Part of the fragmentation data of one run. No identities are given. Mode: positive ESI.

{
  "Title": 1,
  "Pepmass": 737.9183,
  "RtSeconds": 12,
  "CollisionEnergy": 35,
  "ms2": [[321.9144, 85], [377.4000, 95], [526.8335, 100]]
}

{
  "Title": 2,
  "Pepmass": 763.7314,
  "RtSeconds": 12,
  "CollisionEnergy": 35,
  "ms2": [[87.8945, 46], [92.9152, 40], [106.0436, 53], [114.9186, 52], [119.1439, 60], [204.8300, 77], [237.8417, 73], [512.2980, 100], [524.7825, 80], [529.3690, 91]]
}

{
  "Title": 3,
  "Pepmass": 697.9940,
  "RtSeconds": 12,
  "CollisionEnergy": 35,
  "ms2": [[89.0599, 100], [111.0999, 50], [135.8958, 51], [318.0638, 55], [341.3883, 52], [459.4335, 50], [651.0045, 55]]
}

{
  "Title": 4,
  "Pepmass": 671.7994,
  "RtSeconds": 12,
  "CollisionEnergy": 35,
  "ms2": [[88.0333, 28], [89.0597, 100], [133.0863, 68], [177.1131, 36], [182.8123, 34], [508.2365, 33]]
}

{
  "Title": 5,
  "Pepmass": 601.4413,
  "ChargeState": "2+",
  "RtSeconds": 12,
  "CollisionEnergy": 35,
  "ms2": [[119.8680, 14], [121.8125, 13], [133.0861, 54], [141.1496, 14], [172.4583, 17], [173.4632, 100], [177.1128, 15], [186.9613, 16], [197.9016, 15], [213.5234, 16], [225.1350, 16], [417.2591, 27], [440.4408, 16], [511.0199, 23], [536.8279, 17], [567.8936, 20], [585.4517, 24], [593.9308, 18], [654.6884, 26], [877.5159, 21], [1092.1393, 20], [1156.5284, 20]]
}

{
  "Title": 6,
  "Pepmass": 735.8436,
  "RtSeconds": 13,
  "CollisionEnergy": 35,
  "ms2": [[133.0856, 68], [138.9094, 78], [216.0778, 99], [249.2791, 96], [434.1088, 100]]
}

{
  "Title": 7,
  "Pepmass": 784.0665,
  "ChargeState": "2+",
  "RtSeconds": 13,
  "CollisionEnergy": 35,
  "ms2": [[134.3042, 8], [136.7032, 7], [161.7311, 8], [173.4568, 100], [173.4664, 42], [188.7329, 9], [220.1503, 14], [220.2585, 11], [223.4325, 10], [225.5736, 12], [255.6295, 11], [330.4214, 12], [361.6785, 10], [647.2946, 12], [683.0938, 12], [1031.2488, 12], [1043.9471, 10]]
}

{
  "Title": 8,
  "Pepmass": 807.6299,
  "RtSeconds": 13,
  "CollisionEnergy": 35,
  "ms2": [[90.0597, 38], [102.9899, 40], [114.1388, 46], [114.8724, 53], [119.8626, 45], [127.0176, 58], [129.0186, 56], [150.1735, 54], [213.2336, 69], [228.8095, 79], [376.2835, 78], [456.9170, 100], [480.9867, 81], [546.4282, 79]]
}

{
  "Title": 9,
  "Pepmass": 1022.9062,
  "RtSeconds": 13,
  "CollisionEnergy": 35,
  "ms2": [[114.9105, 55], [130.9164, 55], [142.0596, 65], [145.1543, 81], [155.1152, 72], [256.9856, 80], [270.9475, 93], [296.0138, 100], [350.2668, 93], [368.1635, 90], [442.4494, 99], [675.3518, 91], [844.5044, 92]]
}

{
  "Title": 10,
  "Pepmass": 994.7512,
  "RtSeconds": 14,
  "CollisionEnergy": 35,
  "ms2": [[108.9126, 54], [121.9205, 62], [142.8297, 63], [142.8560, 71], [177.1127, 80], [233.8314, 73], [310.6798, 96], [368.3579, 88], [430.8364, 88], [497.9271, 91], [515.6696, 98], [526.0021, 100], [766.3666, 91], [778.3245, 89]]
}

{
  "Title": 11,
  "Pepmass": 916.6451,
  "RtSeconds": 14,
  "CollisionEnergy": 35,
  "ms2": [[94.9464, 45], [111.8524, 51], [133.1067, 56], [138.8999, 62], [173.8879, 63], [192.8357, 68], [229.1255, 73], [311.6740, 82], [386.9380, 80], [893.0846, 100]]
}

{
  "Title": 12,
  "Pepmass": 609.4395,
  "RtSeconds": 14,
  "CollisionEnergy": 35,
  "ms2": [[89.0599, 100], [90.0506, 85], [90.0706, 81], [104.8929, 76], [120.0620, 84], [133.0857, 99], [141.0022, 85], [420.7467, 87], [561.2911, 86], [598.7072, 99]]
}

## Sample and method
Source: Homo sapiens
MS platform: Obitrap ID-X Tribrid
Study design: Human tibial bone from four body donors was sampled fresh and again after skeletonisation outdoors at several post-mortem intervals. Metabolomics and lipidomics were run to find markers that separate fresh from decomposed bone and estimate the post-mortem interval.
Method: reversed-phase C18, positive ESI, lipidomics
Decomposition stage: Skeletonised
Clinical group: deceased body donor
Time: 219 days post-mortem
Material: tibial bone
Study: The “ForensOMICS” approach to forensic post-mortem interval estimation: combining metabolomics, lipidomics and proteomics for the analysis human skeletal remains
